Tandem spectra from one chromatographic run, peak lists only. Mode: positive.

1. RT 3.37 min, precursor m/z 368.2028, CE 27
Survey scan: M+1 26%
(107.0478) 999
(108.0520) 68
(114.0644) 39
(116.1054) 66
(121.0620) 41
(129.0528) 42
(279.1333) 84
(324.3246) 43
(358.2233) 41
(363.1973) 33

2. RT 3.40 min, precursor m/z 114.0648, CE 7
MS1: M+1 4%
(111.0436) 17
(114.0647) 999

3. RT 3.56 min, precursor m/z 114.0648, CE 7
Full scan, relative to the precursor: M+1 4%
(111.0420) 99
(111.0891) 18
(112.0483) 5
(112.1116) 18
(114.0646) 999

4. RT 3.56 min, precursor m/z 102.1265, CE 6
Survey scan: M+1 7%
(100.0841) 20
(100.1106) 8
(102.1264) 999

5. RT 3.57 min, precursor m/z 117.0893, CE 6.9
(100.0747) 10
(111.0412) 10
(114.0644) 999
(114.0879) 54
(115.0668) 61
(115.1218) 14

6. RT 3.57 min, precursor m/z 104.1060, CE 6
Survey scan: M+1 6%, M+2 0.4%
(102.1264) 779
(104.1059) 999

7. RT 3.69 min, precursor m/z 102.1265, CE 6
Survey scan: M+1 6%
(100.0735) 7
(100.1088) 7
(102.1265) 999

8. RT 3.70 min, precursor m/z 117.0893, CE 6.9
(100.0744) 24
(112.0852) 44
(114.0644) 999
(114.0879) 73
(115.0674) 64
(115.0911) 21

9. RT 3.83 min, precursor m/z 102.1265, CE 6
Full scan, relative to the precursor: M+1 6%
(100.1115) 16
(102.1264) 999

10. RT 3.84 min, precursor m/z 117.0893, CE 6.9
(100.0763) 36
(101.0798) 15
(102.0873) 19
(103.0514) 17
(107.0584) 23
(112.0850) 48
(114.0643) 999
(115.0390) 13
(115.0674) 54
(115.1206) 17

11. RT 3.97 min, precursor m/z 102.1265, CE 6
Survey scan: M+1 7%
(100.0806) 8
(100.1008) 5
(102.1266) 999

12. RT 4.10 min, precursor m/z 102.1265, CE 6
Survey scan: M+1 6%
(100.0754) 20
(100.1083) 14
(102.1265) 999

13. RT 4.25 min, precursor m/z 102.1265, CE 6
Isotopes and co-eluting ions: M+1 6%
(100.0783) 12
(100.1092) 16
(102.1263) 999

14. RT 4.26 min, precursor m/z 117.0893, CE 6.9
(107.0583) 146
(112.0747) 233
(112.0843) 130
(112.1097) 163
(114.0641) 999
(114.0890) 391
(114.0999) 218
(115.0890) 165
(115.1018) 114
(115.1220) 278

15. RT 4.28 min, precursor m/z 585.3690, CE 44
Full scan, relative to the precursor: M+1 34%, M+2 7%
(102.0901) 999
(104.1061) 89
(123.1147) 209
(195.0625) 67
(202.1052) 439
(221.0183) 158
(236.9912) 68
(238.1065) 71
(282.2777) 169
(310.3070) 177

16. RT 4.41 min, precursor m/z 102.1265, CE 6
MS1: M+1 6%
(100.0726) 12
(100.0842) 6
(100.1095) 22
(102.1266) 999

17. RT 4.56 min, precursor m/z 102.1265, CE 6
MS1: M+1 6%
(100.0742) 12
(100.1096) 14
(102.1263) 999

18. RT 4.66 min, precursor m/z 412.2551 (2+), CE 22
(113.1059) 339
(119.0833) 588
(130.1324) 596
(141.1005) 345
(238.1072) 605
(281.1498) 297
(394.2445) 999
(405.2122) 636
(406.2427) 296
(421.2076) 328

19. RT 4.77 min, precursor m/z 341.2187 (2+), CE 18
(113.1055) 490
(130.1326) 674
(238.1078) 508
(265.1179) 449
(334.1760) 601
(336.1560) 657
(341.2188) 739
(350.1707) 999
(351.1715) 269
(351.2038) 364

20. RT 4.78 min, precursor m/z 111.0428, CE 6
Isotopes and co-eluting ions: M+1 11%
(107.0825) 8
(108.0782) 33
(109.0242) 10
(109.0717) 19
(111.0427) 999

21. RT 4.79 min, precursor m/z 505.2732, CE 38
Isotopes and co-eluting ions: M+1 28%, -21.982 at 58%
(104.1058) 418
(105.1083) 24
(113.1056) 43
(115.0850) 21
(124.9982) 170
(166.0614) 34
(184.0715) 999
(185.0750) 55
(238.1076) 32
(505.2711) 22

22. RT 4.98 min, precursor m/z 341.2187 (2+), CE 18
(115.0854) 214
(130.1322) 881
(238.1076) 581
(265.1178) 215
(322.3431) 412
(334.1745) 632
(336.1564) 440
(341.2177) 695
(350.1695) 999
(351.2008) 271

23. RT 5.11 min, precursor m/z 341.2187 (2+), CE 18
(104.1168) 273
(113.1058) 422
(130.1323) 828
(238.1077) 480
(322.3432) 341
(334.1762) 335
(336.1553) 442
(341.2177) 999
(350.1712) 504
(351.2028) 231

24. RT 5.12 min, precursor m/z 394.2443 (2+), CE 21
(113.1057) 542
(115.0846) 222
(130.1322) 950
(238.1077) 383
(281.1501) 263
(391.1954) 368
(394.2437) 999
(397.2969) 211
(405.2125) 323
(406.2405) 223

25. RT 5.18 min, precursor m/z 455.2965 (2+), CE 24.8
(113.1059) 793
(115.0854) 417
(130.1325) 999
(238.1090) 457
(254.1625) 561
(281.1491) 474
(448.2514) 931
(449.2844) 636
(463.3012) 437
(465.2800) 818

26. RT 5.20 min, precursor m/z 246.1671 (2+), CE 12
(113.1058) 317
(124.0856) 373
(130.1315) 251
(240.1770) 637
(241.1451) 512
(242.1271) 220
(242.2812) 999
(246.1670) 578
(252.1594) 351
(255.2256) 756

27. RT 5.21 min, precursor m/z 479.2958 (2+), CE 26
(113.1058) 366
(115.0852) 292
(130.1322) 566
(201.1686) 201
(238.1075) 264
(266.1019) 180
(281.1499) 292
(465.2798) 549
(477.2784) 999
(479.2955) 304

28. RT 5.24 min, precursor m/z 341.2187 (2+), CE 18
(104.1170) 386
(113.1058) 486
(130.1325) 994
(238.1078) 608
(332.1596) 208
(334.1766) 310
(336.1546) 231
(341.2185) 999
(350.1708) 804
(351.1736) 199

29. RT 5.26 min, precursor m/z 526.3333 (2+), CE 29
(104.1060) 853
(113.1059) 999
(115.0851) 434
(130.1326) 797
(184.0711) 589
(238.1068) 520
(281.1492) 457
(520.3214) 837
(522.3391) 432
(534.3368) 555

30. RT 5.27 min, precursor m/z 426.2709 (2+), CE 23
(113.1058) 428
(115.0848) 259
(129.1008) 184
(130.1318) 312
(143.0792) 152
(238.1074) 360
(281.1501) 145
(408.2611) 159
(434.2368) 999
(435.2387) 227

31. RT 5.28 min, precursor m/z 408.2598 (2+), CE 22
(113.1059) 614
(115.0849) 366
(130.1325) 663
(141.1007) 216
(238.1077) 420
(394.2441) 999
(395.2456) 291
(405.2122) 220
(406.2418) 640
(408.2586) 300

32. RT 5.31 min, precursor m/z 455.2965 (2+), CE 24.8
(113.1059) 897
(115.0852) 566
(130.1323) 999
(158.1262) 517
(238.1073) 668
(266.1027) 365
(281.1500) 396
(449.2844) 438
(455.2979) 488
(465.2799) 842

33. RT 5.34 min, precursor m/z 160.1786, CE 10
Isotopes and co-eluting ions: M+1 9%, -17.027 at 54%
(111.0414) 11
(126.1261) 15
(157.1415) 17
(158.0616) 16
(158.1159) 999
(160.1783) 15

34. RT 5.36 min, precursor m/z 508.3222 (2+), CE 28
(104.1052) 679
(113.1056) 764
(115.0848) 526
(129.1005) 349
(130.1324) 391
(143.0799) 509
(184.0713) 999
(238.1070) 642
(266.1012) 460
(281.1495) 320

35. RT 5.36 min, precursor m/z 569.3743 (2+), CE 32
(107.0475) 657
(113.1057) 999
(115.0850) 975
(129.1003) 627
(130.1318) 612
(143.0795) 950
(196.8745) 748
(238.1079) 712
(282.2745) 798
(309.1441) 564

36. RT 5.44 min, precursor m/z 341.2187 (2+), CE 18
(113.1053) 163
(265.1183) 245
(266.1035) 175
(332.1597) 231
(334.1757) 512
(336.1548) 576
(346.1755) 182
(350.1707) 999
(351.1721) 165
(352.1854) 233

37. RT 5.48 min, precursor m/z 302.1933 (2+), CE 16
(100.1106) 116
(102.0903) 999
(107.0473) 150
(113.1058) 173
(123.1147) 260
(145.0469) 152
(297.1441) 212
(302.1921) 706
(304.2083) 664
(307.1659) 125

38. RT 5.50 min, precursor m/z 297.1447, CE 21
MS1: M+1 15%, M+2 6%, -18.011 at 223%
(102.0900) 999
(107.0478) 88
(113.1054) 87
(123.1152) 294
(144.0998) 77
(145.0470) 79
(160.1309) 72
(202.1014) 71
(291.1348) 92
(293.1479) 80

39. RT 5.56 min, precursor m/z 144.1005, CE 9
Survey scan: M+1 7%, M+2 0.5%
(102.0528) 5
(144.1004) 999

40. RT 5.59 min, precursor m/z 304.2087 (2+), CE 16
(102.0901) 999
(103.0937) 48
(107.0477) 46
(123.1152) 229
(151.0845) 50
(297.1440) 78
(302.1928) 554
(304.2073) 93
(307.1656) 59
(313.0674) 139

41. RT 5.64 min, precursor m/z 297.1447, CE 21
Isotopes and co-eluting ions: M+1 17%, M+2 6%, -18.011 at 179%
(102.0902) 999
(103.0935) 62
(113.1057) 34
(123.1150) 290
(124.1183) 29
(128.1053) 60
(151.0842) 33
(223.9734) 35
(291.1340) 26
(293.1487) 35

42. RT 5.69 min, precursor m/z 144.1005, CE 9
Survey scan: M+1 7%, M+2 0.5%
(103.9536) 7
(144.1002) 999

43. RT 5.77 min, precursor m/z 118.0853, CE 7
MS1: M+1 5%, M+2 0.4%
(118.0853) 999
(118.1264) 45
(118.1440) 45

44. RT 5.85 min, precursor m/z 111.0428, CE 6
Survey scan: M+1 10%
(102.0535) 131
(103.0608) 69
(111.0427) 999

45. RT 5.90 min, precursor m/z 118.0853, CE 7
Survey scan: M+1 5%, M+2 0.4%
(118.0852) 999
(118.1434) 47

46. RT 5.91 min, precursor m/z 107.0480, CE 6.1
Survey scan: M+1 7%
(100.0740) 15
(102.0536) 20
(103.0567) 23
(104.1066) 20
(105.0680) 11
(107.0480) 999

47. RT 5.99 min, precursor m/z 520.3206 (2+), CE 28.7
(113.1057) 216
(115.0847) 123
(130.1324) 230
(186.9091) 147
(238.1073) 108
(254.8965) 432
(328.8477) 112
(505.2719) 229
(508.3234) 113
(520.3194) 999

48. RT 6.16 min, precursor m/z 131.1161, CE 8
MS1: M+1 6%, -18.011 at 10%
(104.0600) 8
(111.0416) 11
(111.0997) 17
(112.1074) 14
(113.1051) 11
(124.9353) 14
(127.1190) 10
(128.1160) 14
(129.0994) 30
(131.1160) 999

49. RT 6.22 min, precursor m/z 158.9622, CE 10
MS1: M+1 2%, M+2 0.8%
(114.1080) 155
(116.0459) 999
(118.0622) 152
(126.1004) 154
(130.0624) 244
(132.0784) 556
(140.1144) 201
(142.0617) 182
(146.0704) 141
(156.1468) 171

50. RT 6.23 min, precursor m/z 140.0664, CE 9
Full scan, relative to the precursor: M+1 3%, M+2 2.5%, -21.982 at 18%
(103.9546) 159
(111.0413) 40
(113.1058) 65
(115.0530) 45
(118.0627) 75
(124.0819) 44
(137.0062) 43
(138.0534) 999
(138.0891) 71
(140.0659) 920

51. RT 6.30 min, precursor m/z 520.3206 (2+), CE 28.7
(113.1059) 437
(115.0846) 238
(130.1323) 383
(186.9096) 218
(254.8965) 287
(328.8494) 190
(505.2719) 276
(508.3235) 155
(511.3741) 189
(520.3197) 999

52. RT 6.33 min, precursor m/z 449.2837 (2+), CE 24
(113.1059) 408
(115.0848) 244
(130.1322) 358
(238.1078) 176
(254.8966) 256
(266.1024) 166
(328.8490) 201
(437.2867) 198
(440.3382) 317
(449.2838) 999

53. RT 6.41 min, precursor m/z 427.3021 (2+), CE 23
(113.1054) 590
(115.0848) 454
(130.1328) 658
(238.1074) 367
(266.1008) 590
(288.8575) 714
(419.2258) 321
(421.2064) 999
(433.2076) 307
(435.2255) 430

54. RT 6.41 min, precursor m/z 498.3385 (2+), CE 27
(113.1051) 730
(115.0853) 559
(130.1322) 999
(143.0803) 391
(164.9276) 703
(254.8968) 328
(266.1046) 458
(266.8754) 396
(284.8870) 393
(288.8555) 469

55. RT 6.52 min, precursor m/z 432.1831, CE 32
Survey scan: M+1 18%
(107.0480) 999
(108.0512) 59
(115.0853) 39
(129.0536) 38
(135.0087) 44
(141.1002) 112
(143.0795) 59
(162.0736) 53
(238.1075) 50
(266.1026) 128

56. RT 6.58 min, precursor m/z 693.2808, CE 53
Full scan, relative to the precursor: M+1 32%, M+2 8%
(107.0480) 999
(108.0515) 61
(115.0847) 95
(143.0793) 226
(155.0796) 105
(169.0951) 110
(171.0740) 166
(189.0835) 107
(238.1077) 107
(266.1020) 143

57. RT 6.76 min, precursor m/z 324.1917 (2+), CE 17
(238.1072) 302
(308.1602) 161
(320.1600) 999
(321.1615) 272
(322.1755) 919
(324.1902) 211
(326.1699) 257
(332.1598) 179
(334.1748) 457
(336.1550) 334

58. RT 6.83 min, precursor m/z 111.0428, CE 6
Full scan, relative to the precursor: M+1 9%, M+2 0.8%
(102.0381) 24
(102.0529) 34
(103.0520) 14
(104.0176) 12
(106.0270) 18
(108.0510) 20
(108.0794) 24
(109.0723) 11
(109.0858) 15
(111.0433) 999

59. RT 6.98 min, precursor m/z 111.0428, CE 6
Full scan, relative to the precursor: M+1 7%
(102.0534) 13
(103.9534) 11
(104.0536) 16
(105.0677) 10
(108.0502) 33
(108.0772) 26
(109.0531) 6
(109.0717) 22
(111.0423) 999

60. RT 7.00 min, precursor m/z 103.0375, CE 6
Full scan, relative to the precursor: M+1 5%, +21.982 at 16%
(100.0819) 128
(100.1116) 134
(101.0166) 131
(101.1075) 81
(103.0369) 999

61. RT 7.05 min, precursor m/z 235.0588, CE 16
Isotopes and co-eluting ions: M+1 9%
(114.0530) 50
(124.0755) 52
(126.0889) 15
(142.0843) 428
(143.0870) 40
(170.0792) 25
(229.1522) 999
(230.1547) 148
(231.1572) 14
(235.0584) 16

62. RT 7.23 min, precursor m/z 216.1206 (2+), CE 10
(114.0895) 122
(121.0289) 114
(158.0782) 97
(159.0450) 105
(176.0719) 582
(212.0923) 483
(216.1211) 999
(219.0807) 107
(229.1521) 767
(230.1555) 122

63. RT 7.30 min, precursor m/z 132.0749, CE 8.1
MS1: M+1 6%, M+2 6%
(101.0698) 19
(102.0529) 67
(103.9540) 18
(112.0379) 17
(129.0638) 176
(129.1002) 18
(130.0484) 999
(130.0864) 56
(130.1567) 16
(132.0745) 88

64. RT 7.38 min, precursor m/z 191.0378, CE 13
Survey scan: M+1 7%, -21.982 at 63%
(102.0525) 13
(116.0688) 27
(130.0483) 999
(130.0844) 76
(131.0513) 59
(135.0414) 20
(144.1113) 49
(189.1300) 18
(189.1571) 42
(191.0383) 54

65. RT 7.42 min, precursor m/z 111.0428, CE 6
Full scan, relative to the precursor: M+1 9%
(100.0737) 6
(108.0807) 30
(109.0168) 17
(109.0752) 58
(111.0425) 999

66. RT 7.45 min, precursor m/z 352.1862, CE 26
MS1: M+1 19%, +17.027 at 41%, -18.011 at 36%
(104.0688) 135
(116.1058) 115
(131.1159) 137
(135.0086) 71
(239.1034) 999
(240.1064) 137
(265.1178) 117
(279.1348) 106
(350.1695) 160
(352.1851) 79

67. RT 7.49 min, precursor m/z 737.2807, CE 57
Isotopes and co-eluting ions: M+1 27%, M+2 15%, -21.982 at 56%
(131.1163) 32
(239.1038) 379
(240.1069) 34
(241.1001) 18
(261.0857) 999
(261.1712) 21
(262.0878) 89
(263.0816) 54

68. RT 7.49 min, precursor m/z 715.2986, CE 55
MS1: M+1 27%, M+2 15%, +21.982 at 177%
(131.1162) 40
(239.1039) 999
(239.1851) 16
(240.1068) 84
(241.1004) 40

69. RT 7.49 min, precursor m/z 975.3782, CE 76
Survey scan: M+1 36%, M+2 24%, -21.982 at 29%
(239.1039) 417
(240.1062) 36
(241.1009) 13
(261.0856) 999
(262.0883) 79
(263.0818) 37

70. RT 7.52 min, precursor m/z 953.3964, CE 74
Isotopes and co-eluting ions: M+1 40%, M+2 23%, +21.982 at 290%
(131.1162) 24
(239.1043) 999
(239.1857) 13
(240.1059) 80
(241.1014) 39
(261.0844) 11

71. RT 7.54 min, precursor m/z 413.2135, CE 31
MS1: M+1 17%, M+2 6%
(113.1054) 37
(115.0846) 77
(116.0689) 274
(119.0840) 36
(130.0963) 58
(141.1004) 48
(158.0896) 139
(175.1168) 999
(176.1223) 89
(239.1020) 140

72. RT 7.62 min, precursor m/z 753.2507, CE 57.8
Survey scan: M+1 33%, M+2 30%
(157.1315) 19
(261.0858) 999
(262.0881) 82
(263.0831) 39
(277.0564) 14

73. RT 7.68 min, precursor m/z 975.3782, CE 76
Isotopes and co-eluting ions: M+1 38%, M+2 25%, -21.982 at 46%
(131.1166) 11
(239.1042) 550
(240.1064) 37
(241.1015) 16
(261.0857) 999
(261.1711) 23
(262.0889) 84
(263.0819) 38

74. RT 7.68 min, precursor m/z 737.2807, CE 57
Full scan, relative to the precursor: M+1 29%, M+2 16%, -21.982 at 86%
(131.1162) 28
(157.1316) 13
(239.1042) 471
(240.1062) 32
(241.1018) 34
(261.0856) 999
(261.1456) 31
(261.1712) 21
(262.0889) 83
(263.0834) 32

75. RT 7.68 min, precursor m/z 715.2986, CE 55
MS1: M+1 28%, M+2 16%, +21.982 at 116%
(131.1165) 22
(239.1040) 999
(239.1609) 25
(239.1866) 18
(240.1064) 105
(241.1012) 23

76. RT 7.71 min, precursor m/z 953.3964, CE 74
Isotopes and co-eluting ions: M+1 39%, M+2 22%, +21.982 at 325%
(131.1160) 15
(239.1042) 999
(240.1063) 68
(241.1005) 33
(261.0833) 30

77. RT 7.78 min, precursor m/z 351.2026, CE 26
(100.0741) 113
(112.0966) 106
(116.1055) 263
(131.1164) 106
(157.1314) 962
(221.0929) 575
(239.1034) 999
(240.1071) 87
(265.1178) 101
(351.2019) 289

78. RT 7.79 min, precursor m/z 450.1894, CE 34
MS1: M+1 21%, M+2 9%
(121.0302) 143
(131.1165) 88
(141.1008) 95
(169.0948) 99
(176.0723) 585
(212.0924) 455
(238.1084) 116
(239.1036) 999
(240.1054) 95
(266.1008) 135

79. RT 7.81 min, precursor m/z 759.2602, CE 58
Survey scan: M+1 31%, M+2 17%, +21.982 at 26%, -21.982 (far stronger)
(157.1326) 17
(239.1028) 11
(261.0856) 999
(262.0882) 92
(263.0834) 41
(277.0560) 11
(283.0664) 65

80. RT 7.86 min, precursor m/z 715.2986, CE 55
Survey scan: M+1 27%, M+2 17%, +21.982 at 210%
(100.0742) 24
(107.0484) 32
(131.1174) 35
(157.0960) 24
(201.0951) 65
(239.1028) 999
(240.1058) 98
(241.1044) 44
(261.0868) 33
(283.0678) 28

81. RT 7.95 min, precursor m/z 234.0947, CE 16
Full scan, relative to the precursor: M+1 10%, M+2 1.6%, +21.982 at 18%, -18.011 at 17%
(112.0977) 161
(128.0924) 67
(131.1163) 999
(132.1194) 70
(143.1158) 94
(152.0358) 275
(164.0353) 38
(192.0541) 81
(221.0935) 37
(230.0997) 40

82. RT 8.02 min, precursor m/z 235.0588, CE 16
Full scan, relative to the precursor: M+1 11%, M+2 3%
(112.0974) 198
(113.1053) 40
(128.0925) 78
(131.1162) 999
(132.1203) 50
(143.1164) 84
(152.0359) 241
(164.0348) 51
(192.0572) 64
(221.0929) 46

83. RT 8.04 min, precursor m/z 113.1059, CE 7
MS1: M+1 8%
(102.0342) 12
(103.0548) 25
(108.0787) 19
(109.0748) 13
(110.0338) 41
(110.0699) 999
(110.9526) 11
(111.0429) 901
(111.0768) 78
(113.1058) 851

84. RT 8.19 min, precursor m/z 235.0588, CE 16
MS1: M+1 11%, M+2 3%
(100.0740) 61
(112.0976) 151
(128.0933) 91
(131.1160) 999
(132.1193) 68
(143.1166) 68
(152.0355) 258
(164.0354) 63
(192.0539) 93
(235.0560) 89

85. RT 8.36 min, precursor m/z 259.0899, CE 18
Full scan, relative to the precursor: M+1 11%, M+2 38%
(102.0536) 899
(116.0691) 999
(122.0584) 708
(130.0477) 730
(135.0084) 758
(136.0584) 693
(143.0561) 819
(154.0474) 671
(194.0416) 738
(248.1107) 908

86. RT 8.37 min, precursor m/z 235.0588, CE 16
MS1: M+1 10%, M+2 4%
(100.0746) 61
(102.0899) 63
(112.0979) 108
(128.0933) 82
(131.1162) 999
(143.1165) 66
(152.0354) 235
(169.0578) 59
(192.0528) 86
(235.0590) 154

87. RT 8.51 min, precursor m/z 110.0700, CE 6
(100.0181) 15
(100.0581) 16
(101.1178) 6
(102.0342) 8
(103.0522) 27
(103.0711) 16
(107.0488) 63
(108.0407) 10
(108.0789) 80
(110.0700) 999

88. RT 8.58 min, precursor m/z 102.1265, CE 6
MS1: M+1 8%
(100.0216) 10
(100.0390) 21
(100.0745) 83
(100.1115) 24
(102.1264) 999

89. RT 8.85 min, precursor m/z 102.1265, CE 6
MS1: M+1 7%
(100.0196) 13
(100.0539) 12
(100.0751) 57
(100.1123) 46
(102.1263) 999

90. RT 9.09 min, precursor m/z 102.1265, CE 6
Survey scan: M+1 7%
(100.0191) 19
(100.0780) 16
(100.1111) 36
(102.1262) 999

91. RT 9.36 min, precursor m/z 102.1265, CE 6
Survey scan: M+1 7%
(100.0215) 8
(100.0743) 81
(100.1086) 10
(102.1261) 999

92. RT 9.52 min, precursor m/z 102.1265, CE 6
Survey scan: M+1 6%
(100.0202) 12
(100.0406) 31
(100.0804) 73
(100.1119) 15
(102.1264) 999

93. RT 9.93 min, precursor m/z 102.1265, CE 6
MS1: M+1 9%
(100.0194) 9
(100.0736) 57
(100.0816) 41
(102.1263) 999

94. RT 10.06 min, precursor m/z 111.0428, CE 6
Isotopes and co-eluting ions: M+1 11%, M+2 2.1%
(100.0183) 11
(102.0530) 56
(103.0570) 8
(104.0670) 7
(107.0583) 7
(107.0836) 27
(109.0504) 9
(109.0721) 31
(109.0967) 8
(111.0426) 999

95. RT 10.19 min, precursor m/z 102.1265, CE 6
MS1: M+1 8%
(100.0196) 13
(100.0354) 8
(100.0804) 53
(102.1262) 999

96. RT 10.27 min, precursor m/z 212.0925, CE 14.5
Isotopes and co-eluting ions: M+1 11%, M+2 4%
(103.0184) 75
(115.0181) 63
(116.9986) 211
(119.0145) 61
(131.0148) 157
(141.0346) 75
(159.0451) 999
(160.0467) 134
(176.0715) 417
(212.0924) 170

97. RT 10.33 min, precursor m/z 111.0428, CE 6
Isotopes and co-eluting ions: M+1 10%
(101.0017) 11
(102.0528) 26
(104.0528) 8
(109.0785) 15
(109.1000) 10
(111.0428) 999

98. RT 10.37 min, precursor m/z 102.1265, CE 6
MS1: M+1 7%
(100.0212) 17
(100.0360) 23
(100.0823) 24
(102.1264) 999

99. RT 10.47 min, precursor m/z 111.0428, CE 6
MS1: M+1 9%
(102.0040) 14
(102.0521) 15
(103.0512) 19
(106.0230) 10
(108.0451) 9
(108.0640) 11
(108.0805) 18
(109.0203) 9
(109.0823) 14
(111.0425) 999

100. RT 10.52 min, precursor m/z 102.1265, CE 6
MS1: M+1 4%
(100.0377) 20
(100.0806) 62
(100.1086) 11
(102.1264) 999

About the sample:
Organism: Homo sapiens
Instrument: Agilent 6550 QTOF
Sample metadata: method: HILIC positive mode; material: follicular fluid; fertility status: Control; sample source: Follicular fluid
Title: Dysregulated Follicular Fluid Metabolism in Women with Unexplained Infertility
